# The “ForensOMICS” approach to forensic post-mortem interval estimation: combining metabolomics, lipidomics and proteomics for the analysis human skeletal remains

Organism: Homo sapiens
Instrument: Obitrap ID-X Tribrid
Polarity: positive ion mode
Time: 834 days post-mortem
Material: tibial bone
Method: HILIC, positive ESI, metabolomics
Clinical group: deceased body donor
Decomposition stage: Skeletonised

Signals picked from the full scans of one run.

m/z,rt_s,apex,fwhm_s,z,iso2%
599.3778,557,5.5e4,2,-,-
666.3902,557,5.3e4,3,-,-
512.2921,557,5.2e4,7,-,-
370.2192,558,8.3e4,6,-,-
187.1071,558,3.2e5,4,1,-
130.1585,559,2.8e5,3,-,-
497.2708,560,2.1e5,6,-,-
463.2269,560,1.2e5,6,1,-
245.1487,560,1.1e5,8,-,-
196.1050,560,1.1e5,6,-,-
385.2190,560,8.9e4,4,-,-
441.2447,560,8.1e4,5,-,-
407.2007,560,6.9e4,6,-,-
329.1922,560,6.1e4,6,-,-
287.1704,560,6.0e4,6,-,-
523.2497,560,5.4e4,5,-,-
714.3528,560,5.4e4,4,-,-
492.2534,560,5.4e4,4,-,-
213.1227,562,1.7e5,6,-,-
244.1106,562,9.3e4,5,-,-
524.2926,562,7.4e4,5,-,-
184.9849,563,9.9e4,6,-,-
306.8932,563,8.6e4,20,-,-
139.9874,563,7.3e4,6,-,-
417.8786,563,6.7e4,26,-,-
130.1585,564,3.3e5,7,-,-
272.1708,564,1.8e5,3,-,-
238.1153,564,1.5e5,5,-,-
270.1551,564,1.5e5,8,-,-
129.1017,564,1.3e5,5,-,-
733.5162,564,1.2e5,2,-,-
792.0591,564,1.1e5,9,1,-
623.9525,564,1.0e5,6,-,-
748.5340,564,8.8e4,7,-,-
426.2339,564,8.7e4,5,-,-
442.1922,564,8.7e4,3,-,-
638.4694,564,8.6e4,4,-,-
770.5469,564,8.5e4,2,-,-
563.0667,564,8.4e4,3,3,-
696.4352,564,8.3e4,7,-,-
